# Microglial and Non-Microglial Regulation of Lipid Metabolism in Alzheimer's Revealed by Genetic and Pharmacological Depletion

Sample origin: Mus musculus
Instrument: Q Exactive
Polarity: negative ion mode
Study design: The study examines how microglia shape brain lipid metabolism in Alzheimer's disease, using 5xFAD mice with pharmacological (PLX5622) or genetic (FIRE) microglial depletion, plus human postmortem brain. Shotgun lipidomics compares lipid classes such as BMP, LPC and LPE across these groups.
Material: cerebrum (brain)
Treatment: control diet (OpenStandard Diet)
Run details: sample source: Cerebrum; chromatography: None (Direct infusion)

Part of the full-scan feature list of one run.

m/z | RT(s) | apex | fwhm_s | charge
794.893 | 155 | 3.5e4 | 7 | -
960.887 | 155 | 3.0e4 | 16 | -
685.444 | 155 | 3.0e4 | 35 | -
612.914 | 155 | 2.8e4 | 8 | -
644.912 | 155 | 2.8e4 | 16 | -
904.947 | 155 | 2.5e4 | 9 | -
996.972 | 155 | 2.4e4 | 72 | -
683.935 | 155 | 2.4e4 | 30 | -
770.950 | 155 | 2.2e4 | 62 | -
562.917 | 155 | 2.1e4 | 7 | -
820.947 | 155 | 1.7e4 | 5 | -
858.925 | 156 | 3.3e5 | 28 | 1
793.435 | 156 | 1.6e5 | 28 | -
591.949 | 156 | 1.5e5 | 28 | -
676.440 | 156 | 1.2e5 | 30 | 1
750.933 | 156 | 7.8e4 | 19 | -
734.939 | 156 | 7.1e4 | 17 | -
576.446 | 156 | 6.4e4 | 23 | -
601.950 | 156 | 5.6e4 | 29 | -
742.442 | 156 | 4.7e4 | 22 | -
576.456 | 156 | 3.1e4 | 28 | -
908.426 | 156 | 2.9e4 | 16 | -
651.442 | 156 | 2.2e4 | 29 | -
570.950 | 156 | 2.0e4 | 33 | -
822.925 | 156 | 1.9e4 | 20 | -
980.935 | 156 | 1.8e4 | 4 | -
893.890 | 156 | 1.7e4 | 4 | -
696.408 | 156 | 1.6e4 | 5 | -
633.939 | 156 | 1.6e4 | 4 | -
559.951 | 156 | 8.9e5 | 30 | 1
609.947 | 156 | 7.7e5 | 28 | -
659.944 | 156 | 6.2e5 | 28 | 1
775.932 | 156 | 5.2e5 | 28 | 1
725.936 | 156 | 5.2e5 | 35 | 1
825.929 | 156 | 4.8e5 | 28 | -
842.930 | 156 | 3.8e5 | 26 | -
875.926 | 156 | 3.7e5 | 44 | 1
759.937 | 156 | 3.5e5 | 27 | -
808.928 | 156 | 2.8e5 | 27 | 1
693.442 | 156 | 2.2e5 | 28 | -
643.445 | 156 | 2.1e5 | 28 | -
560.452 | 156 | 2.1e5 | 27 | -
590.949 | 156 | 1.9e5 | 25 | -
593.448 | 156 | 1.9e5 | 28 | -
641.946 | 156 | 1.6e5 | 29 | -
826.431 | 156 | 1.5e5 | 34 | -
841.927 | 156 | 1.3e5 | 27 | -
667.942 | 156 | 1.2e5 | 26 | -
843.432 | 156 | 1.2e5 | 25 | -
575.954 | 156 | 1.1e5 | 16 | -
634.946 | 156 | 1.1e5 | 26 | -
767.935 | 156 | 9.4e4 | 27 | -
924.923 | 156 | 8.9e4 | 24 | -
810.436 | 156 | 8.9e4 | 25 | 2
650.940 | 156 | 7.6e4 | 24 | -
850.926 | 156 | 7.3e4 | 16 | -
695.907 | 156 | 7.1e4 | 13 | -
640.946 | 156 | 7.0e4 | 20 | -
600.944 | 156 | 7.0e4 | 15 | -
778.899 | 156 | 6.9e4 | 16 | -
761.898 | 156 | 6.8e4 | 12 | -
907.924 | 156 | 6.3e4 | 14 | -
645.910 | 156 | 6.1e4 | 20 | -
878.892 | 156 | 5.8e4 | 16 | -
883.923 | 156 | 5.0e4 | 36 | -
950.919 | 156 | 5.0e4 | 25 | -
925.425 | 156 | 4.5e4 | 18 | -
840.932 | 156 | 4.4e4 | 25 | -
940.923 | 156 | 4.3e4 | 27 | -
777.902 | 156 | 4.1e4 | 13 | -
668.444 | 156 | 4.1e4 | 4 | -
844.890 | 156 | 3.9e4 | 12 | -
795.900 | 156 | 3.8e4 | 18 | -
806.931 | 156 | 3.3e4 | 24 | -
988.928 | 156 | 3.2e4 | 40 | -
877.894 | 156 | 3.1e4 | 19 | -
927.887 | 156 | 2.9e4 | 29 | -
818.433 | 156 | 2.9e4 | 12 | -
707.937 | 156 | 2.7e4 | 15 | -
627.911 | 156 | 2.4e4 | 17 | -
556.965 | 156 | 2.4e4 | 34 | -
995.383 | 156 | 2.3e4 | 16 | -
879.394 | 156 | 2.2e4 | 19 | -
602.452 | 156 | 1.9e4 | 6 | 2
556.947 | 156 | 1.9e4 | 32 | -
654.962 | 156 | 1.6e4 | 7 | -
845.392 | 156 | 1.5e4 | 4 | -
642.943 | 157 | 7.7e5 | 28 | 1
592.947 | 157 | 7.5e5 | 28 | 1
692.940 | 157 | 6.8e5 | 28 | 1
742.937 | 157 | 6.2e5 | 28 | 1
675.939 | 157 | 4.7e5 | 28 | 1
709.941 | 157 | 4.6e5 | 27 | -
625.941 | 157 | 3.3e5 | 28 | -
575.946 | 157 | 2.4e5 | 27 | -
690.943 | 157 | 2.1e5 | 23 | -
580.961 | 157 | 2.0e5 | 30 | -
608.951 | 157 | 1.9e5 | 28 | -
790.936 | 157 | 1.8e5 | 28 | 1
624.952 | 157 | 1.8e5 | 24 | -
660.446 | 157 | 1.8e5 | 28 | -
776.434 | 157 | 1.7e5 | 25 | 2
680.954 | 157 | 1.4e5 | 20 | 1
567.948 | 157 | 1.4e5 | 17 | -
617.945 | 157 | 1.3e5 | 25 | 1
710.444 | 157 | 1.2e5 | 27 | -
717.938 | 157 | 1.1e5 | 22 | -
893.428 | 157 | 1.0e5 | 26 | -
658.937 | 157 | 8.0e4 | 16 | -
684.942 | 157 | 7.4e4 | 28 | -
733.933 | 157 | 4.7e4 | 15 | -
807.931 | 157 | 4.6e4 | 19 | -
618.446 | 157 | 4.2e4 | 21 | -
875.429 | 157 | 4.1e4 | 16 | -
921.927 | 157 | 4.0e4 | 25 | -
638.950 | 157 | 3.9e4 | 15 | -
922.917 | 157 | 3.9e4 | 15 | -
738.944 | 157 | 3.6e4 | 29 | -
566.951 | 157 | 3.6e4 | 34 | -
751.436 | 157 | 3.2e4 | 10 | -
821.934 | 157 | 3.2e4 | 27 | -
810.897 | 157 | 2.8e4 | 32 | -
904.926 | 157 | 2.8e4 | 28 | -
801.433 | 157 | 2.8e4 | 28 | -
694.910 | 157 | 2.6e4 | 10 | -
972.916 | 157 | 2.6e4 | 4 | -
596.415 | 157 | 2.5e4 | 15 | -
789.958 | 157 | 2.5e4 | 26 | -
606.944 | 157 | 2.4e4 | 7 | -
706.937 | 157 | 2.4e4 | 43 | -
784.432 | 157 | 2.2e4 | 7 | -
738.959 | 157 | 2.2e4 | 10 | -
722.949 | 157 | 2.2e4 | 48 | -
895.389 | 157 | 2.1e4 | 16 | -
919.939 | 157 | 2.0e4 | 6 | -
625.447 | 157 | 1.9e4 | 7 | -
583.952 | 157 | 1.9e4 | 3 | -
550.947 | 157 | 1.8e4 | 3 | -
819.946 | 157 | 1.7e4 | 8 | -
555.956 | 157 | 1.6e4 | 4 | -
626.948 | 157 | 2.9e5 | 28 | -
758.930 | 157 | 2.4e5 | 28 | -
558.953 | 157 | 2.0e5 | 29 | -
610.449 | 157 | 1.9e5 | 19 | -
584.949 | 157 | 1.5e5 | 28 | -
760.439 | 157 | 1.1e5 | 28 | -
859.426 | 157 | 1.1e5 | 25 | 2
824.933 | 157 | 1.1e5 | 28 | -
724.943 | 157 | 1.0e5 | 23 | -
956.920 | 157 | 9.3e4 | 20 | 1
574.955 | 157 | 8.9e4 | 25 | -
942.419 | 157 | 7.9e4 | 26 | -
678.906 | 157 | 7.8e4 | 19 | -
759.432 | 157 | 7.8e4 | 28 | -
551.954 | 157 | 6.0e4 | 21 | -
828.896 | 157 | 5.8e4 | 25 | -
788.941 | 157 | 5.6e4 | 25 | -
833.927 | 157 | 5.1e4 | 23 | 1
888.934 | 157 | 4.5e4 | 28 | -
718.440 | 157 | 4.1e4 | 10 | -
568.450 | 157 | 3.9e4 | 13 | -
906.924 | 157 | 3.7e4 | 13 | -
779.401 | 157 | 3.0e4 | 11 | -
601.970 | 157 | 2.2e4 | 31 | -
587.970 | 157 | 2.2e4 | 11 | -
679.408 | 157 | 2.0e4 | 21 | -
943.886 | 157 | 1.8e4 | 12 | -
712.404 | 157 | 1.6e4 | 4 | -
743.439 | 158 | 1.9e5 | 28 | -
991.914 | 158 | 1.9e5 | 31 | -
891.921 | 158 | 1.8e5 | 26 | -
976.421 | 158 | 1.1e5 | 30 | -
626.443 | 158 | 1.1e5 | 20 | -
774.935 | 158 | 1.1e5 | 23 | -
809.429 | 158 | 1.0e5 | 26 | -
943.425 | 158 | 8.5e4 | 23 | -
992.416 | 158 | 8.3e4 | 33 | -
628.909 | 158 | 7.3e4 | 27 | -
595.913 | 158 | 7.1e4 | 12 | -
861.891 | 158 | 7.0e4 | 22 | -
867.928 | 158 | 5.0e4 | 27 | -
983.917 | 158 | 5.0e4 | 19 | -
928.889 | 158 | 4.5e4 | 12 | -
651.947 | 158 | 4.5e4 | 23 | -
843.933 | 158 | 3.8e4 | 13 | -
860.894 | 158 | 3.8e4 | 11 | -
635.448 | 158 | 3.7e4 | 7 | -
893.930 | 158 | 3.5e4 | 28 | -
622.956 | 158 | 3.5e4 | 19 | -
871.931 | 158 | 3.1e4 | 25 | -
910.891 | 158 | 2.9e4 | 8 | -
858.429 | 158 | 2.7e4 | 7 | -
753.954 | 158 | 2.5e4 | 16 | -
853.948 | 158 | 2.5e4 | 37 | -
829.398 | 158 | 2.4e4 | 13 | -
752.942 | 158 | 2.4e4 | 18 | -
582.983 | 158 | 2.2e4 | 22 | -
744.905 | 158 | 2.2e4 | 11 | -
686.951 | 158 | 2.1e4 | 39 | -
736.948 | 158 | 1.9e4 | 33 | -
719.953 | 158 | 1.5e4 | 3 | -
920.923 | 159 | 1.4e5 | 25 | -
854.932 | 159 | 1.2e5 | 28 | -
820.930 | 159 | 1.1e5 | 29 | -
986.912 | 159 | 8.4e4 | 16 | -
842.428 | 159 | 5.4e4 | 16 | -
966.916 | 159 | 3.2e4 | 42 | -
862.393 | 159 | 2.6e4 | 34 | -
721.941 | 159 | 2.5e4 | 15 | -
636.954 | 159 | 2.2e4 | 26 | -
654.945 | 159 | 1.2e5 | 28 | -
954.924 | 159 | 1.0e5 | 25 | -
568.967 | 159 | 4.5e4 | 21 | -
710.431 | 159 | 3.8e4 | 5 | -
755.943 | 159 | 2.8e4 | 30 | -
602.969 | 159 | 2.4e4 | 30 | -
748.525 | 159 | 1.9e4 | 5 | -
787.397 | 159 | 1.7e4 | 10 | -
961.885 | 160 | 5.5e4 | 23 | -
783.929 | 160 | 4.1e4 | 28 | -
704.942 | 160 | 3.8e4 | 28 | 1
827.898 | 160 | 2.8e4 | 16 | -
600.974 | 160 | 2.2e4 | 20 | -
702.945 | 160 | 1.3e4 | 4 | -
826.936 | 160 | 1.1e5 | 51 | -
811.895 | 160 | 7.4e4 | 18 | -
911.888 | 160 | 6.8e4 | 31 | -
917.925 | 160 | 4.1e4 | 26 | -
570.963 | 160 | 2.7e4 | 35 | -
884.927 | 160 | 2.4e4 | 17 | -
984.918 | 160 | 1.6e4 | 2 | -
684.955 | 161 | 2.4e4 | 21 | -
852.936 | 161 | 2.3e4 | 20 | -
681.472 | 161 | 2.1e4 | 3 | -
816.529 | 161 | 2.0e4 | 10 | -
632.979 | 161 | 1.5e4 | 6 | -
844.559 | 161 | 1.4e4 | 4 | -
670.957 | 161 | 2.9e4 | 34 | -
584.962 | 161 | 2.0e4 | 29 | -
786.945 | 161 | 1.6e4 | 9 | -
960.426 | 162 | 3.3e4 | 30 | -
886.920 | 162 | 5.1e4 | 31 | -
592.450 | 162 | 4.8e4 | 21 | -
585.451 | 162 | 4.4e4 | 24 | -
910.429 | 162 | 4.2e4 | 41 | -
581.965 | 162 | 3.5e4 | 18 | -
577.954 | 162 | 2.7e4 | 19 | -
594.915 | 162 | 2.4e4 | 25 | -
672.953 | 162 | 2.3e4 | 48 | -
720.953 | 162 | 1.9e4 | 27 | -
686.855 | 162 | 1.9e4 | 53 | -
994.881 | 163 | 5.4e4 | 21 | -
975.418 | 163 | 4.8e4 | 16 | -
978.886 | 163 | 3.5e4 | 23 | -
916.919 | 163 | 3.1e4 | 32 | -
967.921 | 163 | 2.7e4 | 36 | -
652.965 | 163 | 2.3e4 | 29 | -
721.519 | 163 | 1.7e4 | 9 | -
806.544 | 163 | 1.7e4 | 8 | -
826.513 | 163 | 1.5e4 | 9 | -
908.921 | 163 | 3.3e5 | 35 | 1
892.927 | 163 | 2.8e5 | 40 | -
941.918 | 163 | 2.0e5 | 42 | -
959.420 | 163 | 1.2e5 | 33 | -
817.932 | 163 | 7.5e4 | 18 | -
900.923 | 163 | 6.7e4 | 35 | -
944.884 | 163 | 5.6e4 | 18 | -
933.920 | 163 | 4.9e4 | 30 | -
838.937 | 163 | 3.2e4 | 19 | -
951.422 | 163 | 2.2e4 | 14 | -
834.429 | 163 | 2.0e4 | 24 | 2
552.455 | 163 | 1.9e4 | 6 | -
619.413 | 163 | 1.8e4 | 5 | -
599.253 | 163 | 1.7e4 | 3 | -
745.483 | 163 | 1.5e4 | 4 | -
889.953 | 163 | 1.5e4 | 11 | -
723.454 | 163 | 1.3e4 | 6 | -
925.923 | 164 | 3.6e5 | 31 | -
958.918 | 164 | 3.1e5 | 32 | -
975.919 | 164 | 2.5e5 | 37 | -
942.923 | 164 | 2.1e5 | 41 | 1
992.920 | 164 | 1.9e5 | 42 | -
926.424 | 164 | 1.4e5 | 29 | -
745.903 | 164 | 4.8e4 | 27 | -
825.434 | 164 | 3.5e4 | 12 | -
661.904 | 164 | 3.4e4 | 18 | -
977.882 | 164 | 3.1e4 | 23 | -
777.440 | 164 | 3.0e4 | 13 | -
812.396 | 164 | 2.9e4 | 17 | -
958.422 | 164 | 2.7e4 | 15 | -
586.972 | 164 | 2.7e4 | 29 | -
934.422 | 164 | 2.5e4 | 21 | -
586.958 | 164 | 2.5e4 | 27 | -
587.953 | 164 | 2.3e4 | 8 | -
689.965 | 164 | 2.2e4 | 38 | -
751.939 | 164 | 2.0e4 | 18 | -
829.398 | 164 | 1.7e4 | 10 | -
918.926 | 164 | 1.5e4 | 10 | -
583.165 | 164 | 1.3e4 | 5 | -
603.948 | 164 | 1.3e4 | 4 | -
912.390 | 164 | 2.9e4 | 20 | -
919.939 | 164 | 2.1e4 | 9 | -
694.910 | 164 | 2.0e4 | 5 | -
744.951 | 164 | 2.0e4 | 43 | -
726.541 | 164 | 1.9e4 | 14 | -
752.847 | 164 | 1.8e4 | 4 | -
802.956 | 164 | 1.5e4 | 6 | -
602.317 | 164 | 1.4e4 | 5 | -
611.283 | 164 | 1.3e4 | 5 | -
659.439 | 165 | 2.4e4 | 9 | -
629.411 | 165 | 1.5e4 | 4 | -
772.526 | 166 | 1.4e4 | 4 | -
851.429 | 166 | 2.5e4 | 31 | -
844.640 | 166 | 2.2e4 | 27 | -
605.954 | 166 | 1.8e4 | 16 | -
860.635 | 167 | 1.5e4 | 4 | -
559.128 | 167 | 1.5e4 | 5 | -
820.947 | 167 | 1.3e4 | 11 | -
718.957 | 167 | 3.6e4 | 34 | -
834.947 | 167 | 2.1e4 | 5 | -
604.965 | 167 | 2.0e4 | 31 | -
822.925 | 167 | 1.9e4 | 24 | -
702.963 | 167 | 1.8e4 | 8 | -
650.970 | 167 | 1.8e4 | 7 | -
771.938 | 167 | 1.6e4 | 7 | -
557.112 | 167 | 1.4e4 | 5 | -
569.149 | 167 | 1.2e4 | 4 | -
567.191 | 167 | 1.2e4 | 7 | -
959.923 | 168 | 8.9e4 | 32 | -
993.421 | 168 | 7.1e4 | 17 | -
976.926 | 168 | 6.4e4 | 60 | -
725.440 | 168 | 3.3e4 | 7 | -
724.430 | 168 | 3.1e4 | 7 | -
701.943 | 168 | 2.9e4 | 7 | -
735.441 | 168 | 2.7e4 | 21 | -
571.128 | 168 | 2.0e4 | 27 | -
868.430 | 168 | 1.7e4 | 10 | -
704.959 | 168 | 1.7e4 | 17 | -
573.143 | 168 | 1.4e4 | 6 | -
587.159 | 168 | 1.4e4 | 4 | -
575.442 | 168 | 1.4e4 | 5 | -
606.962 | 168 | 1.9e4 | 25 | -
695.475 | 168 | 1.3e4 | 4 | -
836.925 | 168 | 1.1e4 | 6 | -
775.437 | 169 | 3.1e4 | 6 | -
720.857 | 169 | 2.7e4 | 8 | -
623.973 | 169 | 2.5e4 | 37 | -
553.968 | 169 | 2.4e4 | 50 | -
555.956 | 169 | 1.5e4 | 3 | -
827.939 | 169 | 1.4e4 | 8 | -
639.298 | 169 | 1.3e4 | 5 | -
723.966 | 169 | 2.1e4 | 18 | -
927.933 | 169 | 1.8e4 | 45 | -
858.429 | 169 | 1.8e4 | 13 | -
901.426 | 170 | 1.9e4 | 27 | -
571.164 | 170 | 1.7e4 | 7 | -
738.959 | 170 | 1.7e4 | 41 | -
862.651 | 170 | 1.5e4 | 2 | -
632.979 | 170 | 1.4e4 | 8 | -
602.952 | 170 | 1.2e4 | 5 | -
984.418 | 171 | 1.8e4 | 23 | -
669.433 | 171 | 1.7e4 | 9 | -
795.441 | 171 | 1.3e4 | 5 | -
694.910 | 171 | 2.4e4 | 16 | -
577.954 | 171 | 1.9e4 | 4 | -
787.398 | 172 | 1.6e4 | 7 | -
786.945 | 172 | 1.6e4 | 6 | -
572.307 | 172 | 1.9e5 | 2 | 1
708.943 | 172 | 7.2e4 | 7 | -
924.924 | 172 | 6.3e4 | 20 | -
602.317 | 172 | 4.0e4 | 5 | -
701.439 | 172 | 2.5e4 | 27 | -
557.332 | 172 | 1.5e4 | 30 | -
619.413 | 172 | 1.4e4 | 4 | -
993.923 | 173 | 2.9e4 | 47 | -
600.510 | 173 | 2.1e4 | 4 | -
819.947 | 173 | 2.0e4 | 25 | -
878.494 | 173 | 1.6e4 | 10 | -
585.181 | 173 | 1.3e4 | 5 | -
835.623 | 173 | 1.2e4 | 4 | -
938.930 | 173 | 2.3e4 | 32 | -
945.386 | 173 | 1.8e4 | 15 | -
824.542 | 173 | 1.8e4 | 8 | -
625.406 | 173 | 1.6e4 | 7 | -
719.200 | 173 | 1.4e4 | 6 | -
677.948 | 173 | 1.2e4 | 4 | -
615.191 | 173 | 1.2e4 | 5 | -
784.950 | 174 | 1.5e4 | 3 | -
586.958 | 175 | 2.0e4 | 10 | -
659.548 | 175 | 1.9e4 | 7 | -
719.952 | 175 | 1.7e4 | 5 | -
652.950 | 175 | 1.4e4 | 9 | -
601.971 | 176 | 1.6e4 | 21 | -
573.144 | 176 | 1.6e4 | 18 | -
967.418 | 176 | 1.4e4 | 7 | -
700.967 | 176 | 1.1e4 | 2 | -
639.297 | 176 | 1.7e4 | 6 | -
711.365 | 176 | 1.6e4 | 12 | -
889.953 | 176 | 1.2e4 | 4 | -
618.964 | 177 | 3.9e4 | 12 | -
